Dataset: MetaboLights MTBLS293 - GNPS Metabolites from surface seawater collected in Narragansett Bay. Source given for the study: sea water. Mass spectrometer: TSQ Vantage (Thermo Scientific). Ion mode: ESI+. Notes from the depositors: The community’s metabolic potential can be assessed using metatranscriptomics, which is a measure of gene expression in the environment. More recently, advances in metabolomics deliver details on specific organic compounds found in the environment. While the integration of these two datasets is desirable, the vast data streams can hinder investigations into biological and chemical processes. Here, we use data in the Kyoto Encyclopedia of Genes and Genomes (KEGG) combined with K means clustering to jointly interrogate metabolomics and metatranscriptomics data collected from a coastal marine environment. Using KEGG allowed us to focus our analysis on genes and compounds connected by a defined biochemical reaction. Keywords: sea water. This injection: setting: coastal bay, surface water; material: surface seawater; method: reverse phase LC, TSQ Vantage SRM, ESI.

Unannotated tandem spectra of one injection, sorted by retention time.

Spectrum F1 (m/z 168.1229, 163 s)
152.0363 (999)
150.9718 (183)
110.9776 (169)
132.9064 (156)
123.0444 (48)
126.9809 (42)

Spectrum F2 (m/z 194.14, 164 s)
152.8203 (999)
151.0047 (384)
176.9843 (320)
176.0015 (186)
165.9884 (129)
135.0417 (127)
138.0809 (122)
158.8578 (62)
179.1634 (50)

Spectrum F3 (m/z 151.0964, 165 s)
133.9993 (999)
89.9194 (939)
107.9284 (153)
135.0204 (134)
107.0173 (60)
110.0034 (53)
124.0120 (45)
125.1164 (41)

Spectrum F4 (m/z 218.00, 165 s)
176.9202 (999)
201.1039 (487)
173.1288 (482)
200.0493 (480)
155.1081 (316)
166.0205 (279)
198.9886 (223)
171.2052 (198)
147.0122 (178)
172.0197 (133)
155.9913 (128)
87.9964 (97)
186.8224 (93)
162.8139 (89)
173.9308 (78)
191.0837 (67)
185.0968 (42)

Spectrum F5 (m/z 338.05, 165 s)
263.0631 (999)
319.9404 (652)
296.8874 (527)
329.6684 (411)
328.7784 (359)
247.2618 (178)
308.2139 (115)
230.9698 (100)
202.0484 (90)
205.1400 (87)
239.1191 (79)
248.9702 (79)
316.2307 (74)
226.0221 (70)
294.1448 (69)
261.3115 (64)
185.0279 (59)
263.8686 (57)

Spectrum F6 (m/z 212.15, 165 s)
194.9689 (999)
193.9850 (788)
169.9693 (450)
118.9900 (226)
154.1881 (151)
153.1003 (112)
185.2083 (92)
105.0907 (80)
166.1866 (76)
202.9712 (67)
94.0157 (65)
99.0636 (63)
134.9907 (56)
151.1450 (49)
195.8891 (45)

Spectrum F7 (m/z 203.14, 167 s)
157.0087 (999)
131.9752 (776)
185.0389 (572)
89.9652 (44)

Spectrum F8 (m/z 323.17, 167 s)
304.9178 (999)
207.2081 (655)
287.2243 (277)
277.0613 (255)
281.9089 (251)
281.0244 (208)
199.2126 (203)
305.9467 (192)
278.8502 (175)
308.1982 (164)
314.6878 (143)
189.1964 (111)
263.0561 (103)
101.0654 (98)
147.0672 (83)
203.2452 (78)
294.9498 (73)
217.2035 (71)

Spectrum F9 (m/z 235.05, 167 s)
189.0015 (999)
179.0955 (274)
193.8846 (139)
216.9216 (111)
206.9723 (87)
151.0095 (50)
193.0992 (46)

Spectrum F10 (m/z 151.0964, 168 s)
88.9409 (999)
132.9365 (611)
106.9070 (121)

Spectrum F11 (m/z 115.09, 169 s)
97.0612 (999)
73.9761 (830)
97.9232 (673)
88.0460 (460)
72.8928 (437)
71.9822 (330)
68.9645 (319)
70.0807 (79)
59.9499 (77)
70.9779 (76)
106.1192 (68)
95.9817 (64)
101.0325 (50)

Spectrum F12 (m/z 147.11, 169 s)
128.9879 (999)
73.8754 (880)
129.9438 (526)
106.0058 (388)
101.0798 (294)
118.9514 (152)
72.9598 (118)
126.1343 (102)
76.9071 (90)
102.9633 (78)
131.1214 (69)
83.8861 (68)
86.0386 (67)
116.9901 (59)
102.0211 (49)

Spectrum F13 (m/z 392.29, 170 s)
148.9664 (999)
149.9237 (468)
166.8654 (280)
279.9590 (270)
278.9553 (256)
168.0592 (145)
261.1064 (119)
373.9507 (63)
261.9678 (40)

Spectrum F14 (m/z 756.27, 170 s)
720.0596 (999)
479.0984 (792)
666.9225 (519)
324.7996 (303)
511.1667 (153)

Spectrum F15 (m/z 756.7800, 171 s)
636.7905 (999)
692.4794 (807)
658.0786 (674)
642.2307 (392)
648.7768 (360)
739.5256 (342)
651.5865 (310)
683.7899 (223)
325.2128 (190)
455.5000 (88)

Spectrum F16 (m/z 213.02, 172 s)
195.1163 (999)
166.8136 (694)
88.0265 (216)
94.0251 (206)
177.0525 (206)
171.9353 (204)
169.9213 (177)
170.8197 (166)
190.1740 (125)
196.0410 (122)
183.2153 (106)
154.9176 (72)
194.1503 (69)
119.0116 (64)
168.9312 (59)
123.0655 (56)
95.0504 (54)
154.0048 (50)

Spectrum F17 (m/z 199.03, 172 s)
157.9452 (999)
82.9052 (804)
96.9307 (772)
106.9480 (512)
120.9078 (420)
80.8820 (410)
95.0414 (342)
69.0214 (338)
92.9943 (295)
110.9653 (264)
180.9803 (247)
163.1111 (222)
99.9526 (215)
113.9222 (194)
128.1017 (193)
86.0164 (189)
124.9780 (174)
83.9240 (138)

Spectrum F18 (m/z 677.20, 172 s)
668.1968 (999)
587.5985 (916)
596.5025 (908)
587.0422 (716)
434.2827 (711)
425.0503 (684)
515.2274 (681)
344.0606 (450)
506.1668 (341)
543.8516 (272)
425.7714 (270)
344.6695 (255)
353.1822 (234)
668.8134 (222)
335.0714 (177)
506.7226 (175)
395.2487 (110)
465.4145 (107)

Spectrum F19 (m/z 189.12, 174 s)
143.0101 (999)
170.9839 (671)
147.8825 (212)
171.9056 (68)
132.0940 (41)

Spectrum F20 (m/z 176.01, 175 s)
157.9683 (999)
159.1193 (218)
131.0287 (136)
155.0407 (132)
134.9440 (131)
148.1166 (108)
130.0610 (98)
133.9978 (79)
132.0320 (42)

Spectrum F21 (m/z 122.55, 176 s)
103.8853 (999)
95.0241 (235)
105.9062 (201)
87.8823 (183)
93.9940 (103)

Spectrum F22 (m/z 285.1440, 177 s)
270.0730 (999)
226.1085 (517)
197.0889 (395)
241.0001 (236)
267.1250 (86)
239.1917 (48)
240.0456 (42)

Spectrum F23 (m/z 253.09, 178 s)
136.9185 (999)
196.9887 (844)
235.0141 (606)
212.0590 (311)
236.2511 (171)
162.0349 (157)
226.2540 (118)
225.2448 (113)
216.9099 (108)
220.2554 (100)
182.1330 (92)
161.1864 (86)
207.2260 (65)
154.9253 (61)
235.7466 (59)
188.9857 (49)
210.9825 (47)

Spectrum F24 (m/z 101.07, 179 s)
82.9648 (999)
74.0087 (376)
84.0843 (288)
71.9149 (89)
72.9596 (80)

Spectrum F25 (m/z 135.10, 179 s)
116.9264 (999)
106.9745 (790)
88.9223 (648)
72.9806 (195)
98.9658 (133)
117.8366 (102)
58.9168 (51)
92.8949 (48)

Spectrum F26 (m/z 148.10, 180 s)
129.8636 (999)
115.9876 (474)
131.0731 (409)
102.0595 (352)
120.9858 (289)
104.0189 (285)
120.0317 (280)
104.9581 (194)
107.0130 (78)

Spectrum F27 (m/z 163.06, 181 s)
120.8901 (999)
116.9679 (509)
121.9728 (393)
106.9475 (283)
144.9970 (266)
90.8703 (249)
145.9796 (90)
88.8916 (88)
135.9802 (82)
140.0146 (67)
100.9484 (66)
126.8660 (57)

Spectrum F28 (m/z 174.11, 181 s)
156.9867 (999)
155.9542 (998)
132.8847 (590)
131.8811 (262)
117.9724 (220)
130.0089 (183)
128.0110 (173)
129.0312 (153)
145.9015 (120)
131.0055 (107)
165.0707 (104)
96.0424 (75)
138.1384 (60)
112.9832 (49)
113.9817 (48)
103.1347 (44)

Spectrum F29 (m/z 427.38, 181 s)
268.9449 (999)
129.0611 (321)
287.2089 (277)
251.2275 (124)
413.0779 (89)
373.9048 (84)
286.6841 (71)
300.9654 (62)
312.1508 (60)
330.9919 (56)
216.1233 (56)
418.7534 (55)
338.3206 (41)

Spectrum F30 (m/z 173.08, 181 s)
131.8425 (999)
154.9513 (114)
98.8847 (110)
149.8076 (50)
128.9693 (43)

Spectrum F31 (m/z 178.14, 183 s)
87.8853 (999)
115.9439 (383)
159.9958 (193)
131.9982 (172)
157.9494 (158)
149.9135 (113)
161.0970 (65)
151.0173 (62)
141.9070 (50)
135.9193 (45)

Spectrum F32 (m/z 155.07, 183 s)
136.9494 (999)
108.9511 (261)
113.9001 (156)
73.0028 (60)
110.8734 (58)
126.9168 (42)
94.9813 (41)
133.9685 (40)

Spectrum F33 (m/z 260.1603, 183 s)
242.0688 (999)
243.0410 (690)
223.8666 (138)
170.9919 (129)

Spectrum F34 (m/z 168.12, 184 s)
151.0344 (999)
149.9537 (231)
111.9591 (125)
126.8439 (103)
125.9145 (87)
110.9442 (43)

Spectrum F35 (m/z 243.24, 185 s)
198.1400 (999)
196.9938 (371)
225.0190 (274)
215.0008 (54)
195.8951 (49)

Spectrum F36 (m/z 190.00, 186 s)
148.9187 (999)
172.9000 (775)
144.0044 (406)
171.9994 (390)
145.1150 (371)
146.0280 (192)
167.0018 (176)
171.1574 (172)
155.0761 (159)
132.9780 (147)
161.9805 (144)
101.0828 (125)
114.8775 (123)
129.1026 (107)
153.9484 (100)
157.0530 (97)
117.9368 (77)
147.1125 (64)

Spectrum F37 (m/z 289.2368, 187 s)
271.0473 (999)
145.0263 (333)
223.0654 (234)
271.8752 (162)
243.1655 (155)
244.2821 (144)
252.8604 (144)
214.0420 (138)
173.1161 (138)
247.8234 (115)
213.0453 (109)
154.8071 (100)
209.2153 (98)
175.0160 (96)
249.2297 (89)
220.7421 (72)
258.7372 (65)
108.9038 (59)

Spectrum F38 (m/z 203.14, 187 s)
131.9712 (999)
156.9879 (399)
185.0114 (268)

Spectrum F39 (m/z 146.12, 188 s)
127.9889 (999)
137.0374 (982)
128.8915 (332)
103.9891 (280)
117.8699 (183)
99.9522 (155)
103.0545 (80)
72.0706 (79)
104.9754 (72)
74.0740 (57)
86.0726 (41)

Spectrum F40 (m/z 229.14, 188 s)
211.0058 (999)
128.9723 (267)
146.9216 (256)
187.9564 (163)
193.1225 (92)
187.0341 (82)
111.0724 (63)
151.0788 (54)
197.0379 (48)
183.1181 (41)

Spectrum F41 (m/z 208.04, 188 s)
166.8576 (999)
190.1392 (931)
199.1189 (311)
184.9814 (267)
190.8717 (239)
179.9577 (202)
166.1114 (201)
162.9545 (187)
149.1067 (171)
157.0722 (160)
187.1335 (93)
121.9575 (54)
110.9603 (54)
155.1705 (49)
164.0031 (42)

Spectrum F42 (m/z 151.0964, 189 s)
88.8759 (999)
132.9758 (805)
129.8794 (498)
133.9712 (209)
106.9790 (145)
138.9622 (131)
109.8907 (123)

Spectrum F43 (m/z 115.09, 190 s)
96.9397 (999)
88.0847 (353)
74.0178 (327)
68.9803 (263)
72.9662 (243)
97.9737 (226)
71.9951 (203)
93.9109 (175)
87.0300 (119)
69.9755 (76)

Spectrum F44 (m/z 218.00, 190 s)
176.9693 (999)
201.0988 (808)
154.9848 (584)
200.0251 (539)
183.0564 (286)
182.0376 (234)
173.1069 (195)
190.0603 (189)
171.9767 (179)
155.9745 (154)
179.9610 (136)
171.0270 (109)
161.8887 (89)
88.0296 (88)
176.1451 (85)
199.2512 (65)
114.9114 (59)
119.9920 (55)

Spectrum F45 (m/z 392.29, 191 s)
148.9060 (999)
149.9551 (529)
280.0328 (331)
166.9528 (250)
278.7841 (97)
168.0388 (80)
260.7496 (69)
374.1161 (58)
260.1867 (55)

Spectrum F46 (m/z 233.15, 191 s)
215.1219 (999)
187.0415 (627)
132.0261 (186)
73.8810 (156)

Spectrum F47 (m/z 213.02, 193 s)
194.9935 (999)
166.8364 (776)
170.0526 (404)
171.9361 (272)
177.1626 (204)
162.9307 (128)
87.9947 (117)
195.9462 (92)
80.9431 (84)
119.1215 (84)
153.0758 (73)
155.1079 (69)
150.8455 (60)
194.0980 (54)
171.0598 (53)
111.1523 (51)
135.0244 (49)
93.8683 (46)

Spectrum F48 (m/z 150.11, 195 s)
133.0069 (999)
131.8488 (229)

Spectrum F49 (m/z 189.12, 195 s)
142.9628 (999)
170.8924 (600)
131.9541 (197)
147.8924 (89)
172.0748 (76)
160.9766 (64)

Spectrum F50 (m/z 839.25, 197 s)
425.3035 (999)
587.1681 (696)
506.1607 (604)
434.1222 (531)
758.1508 (520)
344.1007 (481)
677.2108 (411)
668.1444 (302)
749.7092 (292)
758.7806 (285)
587.8458 (282)
515.3016 (278)
749.0517 (264)
668.7377 (261)
353.0837 (240)
830.0972 (212)
272.1095 (190)
596.1953 (180)

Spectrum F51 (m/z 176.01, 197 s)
158.0236 (999)
158.8879 (455)
134.8273 (162)
130.0629 (137)
89.0791 (117)
131.0664 (93)
133.9811 (90)
121.0317 (61)
157.0786 (59)

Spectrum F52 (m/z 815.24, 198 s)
516.3472 (999)
753.4929 (573)
745.9282 (549)
707.3192 (357)
616.1172 (214)
768.5834 (61)

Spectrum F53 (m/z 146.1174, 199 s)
128.8643 (999)
129.9319 (640)
114.9345 (461)
100.9412 (273)
105.9539 (254)
125.9746 (233)
135.0556 (206)
118.8840 (186)
102.0395 (186)
72.9848 (181)
104.0831 (77)
137.9333 (71)
85.0268 (71)
96.9594 (63)
104.9841 (62)
116.9246 (55)
94.8784 (51)
89.8651 (50)

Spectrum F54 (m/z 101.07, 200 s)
82.9647 (999)
83.8678 (385)
72.9195 (315)
73.9971 (221)

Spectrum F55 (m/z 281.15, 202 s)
181.9766 (999)
135.9631 (500)
264.0409 (198)
235.0852 (189)
263.0331 (164)

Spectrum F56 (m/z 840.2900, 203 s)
587.6268 (999)
596.6362 (837)
749.8535 (699)
506.6873 (478)
758.6212 (433)
506.0224 (368)
677.6326 (314)
831.2073 (266)
515.7683 (257)
425.0475 (240)
830.6692 (231)
597.1601 (201)
749.1768 (140)
497.3174 (132)
525.2097 (104)
750.3809 (93)
668.0945 (92)
260.8411 (90)

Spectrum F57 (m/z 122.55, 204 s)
103.9299 (999)
90.0004 (247)
95.0211 (176)
104.9117 (165)
59.9337 (131)
59.0118 (125)
102.0688 (111)
77.9966 (43)
113.9818 (43)

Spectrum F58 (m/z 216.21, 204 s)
174.8362 (999)
169.8761 (313)
198.1324 (279)
199.0687 (166)
187.9559 (99)
130.0648 (61)
172.0498 (49)
81.9474 (47)
166.1460 (45)
171.1778 (41)

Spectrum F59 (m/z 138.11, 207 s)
120.9989 (999)
119.8890 (117)
96.9622 (55)
110.9483 (51)

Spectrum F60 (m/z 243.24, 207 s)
198.0907 (999)
225.1214 (232)
197.0210 (100)
201.9849 (60)

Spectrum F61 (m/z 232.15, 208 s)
173.1136 (999)
84.9008 (648)
190.8793 (102)
214.8289 (78)
174.0781 (69)
85.9635 (66)
196.1217 (66)
213.9466 (55)
186.1395 (42)

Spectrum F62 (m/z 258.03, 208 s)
211.8866 (999)
216.8900 (237)
243.1276 (108)
240.0887 (95)
239.2603 (53)
118.0652 (41)
229.0488 (40)

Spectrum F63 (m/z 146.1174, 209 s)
129.0003 (999)
127.9430 (868)
137.1173 (707)
103.9663 (583)
99.9910 (294)
133.9091 (196)
101.9300 (131)
116.9231 (112)
119.1265 (95)
86.0711 (87)
73.9337 (80)
59.9045 (73)
118.0351 (62)
84.8811 (58)
71.9501 (46)

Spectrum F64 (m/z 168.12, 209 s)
150.9622 (999)
149.9156 (750)
126.8875 (435)
125.9652 (300)
112.0494 (197)
110.8677 (187)
122.0415 (154)
120.0449 (124)
123.9925 (81)
109.0419 (63)
139.9873 (42)

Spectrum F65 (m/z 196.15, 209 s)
154.8134 (999)
160.9379 (333)
178.0496 (252)
178.9786 (240)
149.9120 (131)
174.9933 (94)
152.0738 (59)
84.0634 (54)

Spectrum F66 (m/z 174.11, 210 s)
156.9964 (999)
174.1098 (780)
155.9629 (586)
132.0184 (340)
127.9626 (230)
146.0940 (224)
117.9988 (149)
101.8841 (74)
141.9810 (62)
89.9950 (58)
129.0231 (51)
76.0192 (45)
146.9826 (43)
139.0095 (43)

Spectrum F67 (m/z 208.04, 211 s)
166.9350 (999)
184.9841 (185)
189.9793 (162)
173.1257 (133)
148.9563 (122)
165.9162 (110)
180.9474 (109)
180.1670 (101)
187.1990 (93)
199.1992 (70)
191.1185 (58)
182.8244 (48)

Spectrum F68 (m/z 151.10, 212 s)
88.9606 (999)
132.9702 (668)
130.1331 (652)
109.8810 (301)
107.0676 (122)

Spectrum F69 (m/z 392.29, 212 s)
148.9269 (999)
149.9417 (479)
166.8937 (347)
280.0490 (319)
278.8997 (295)
168.0503 (181)
260.0273 (59)
260.8650 (54)

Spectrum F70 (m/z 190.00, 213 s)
148.9094 (999)
173.0277 (456)
172.0049 (289)
143.9314 (215)
180.9246 (180)
144.9138 (160)
171.0683 (78)
131.9206 (78)
162.0416 (76)
115.9686 (59)
160.1156 (57)
107.9025 (50)
146.9974 (49)
137.0676 (44)

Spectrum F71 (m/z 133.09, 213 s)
114.8900 (999)
115.9717 (371)
88.9409 (211)
96.9159 (207)
86.9091 (62)
87.9155 (55)
90.0367 (46)

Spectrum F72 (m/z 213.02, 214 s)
166.9332 (999)
195.0509 (595)
171.8506 (280)
169.9259 (273)
176.9824 (127)
88.0997 (121)
119.0556 (120)
163.0529 (106)
80.9210 (98)
194.0549 (85)
170.9107 (76)
181.0537 (66)
142.9152 (54)
95.1223 (47)
153.0687 (47)
139.0778 (46)
135.0727 (44)
129.0316 (42)

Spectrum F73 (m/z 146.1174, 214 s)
130.0152 (999)
121.0712 (507)
101.9963 (507)
131.0182 (478)
119.9745 (341)
104.9631 (205)
127.0690 (122)
139.0471 (59)
75.9703 (41)

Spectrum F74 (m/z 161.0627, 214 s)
120.9171 (999)
116.9600 (289)
90.9994 (276)
106.9556 (232)
145.1342 (210)
138.9869 (80)
145.9613 (67)
89.0136 (53)
87.9182 (49)
120.1003 (46)
139.9290 (45)
72.9671 (44)
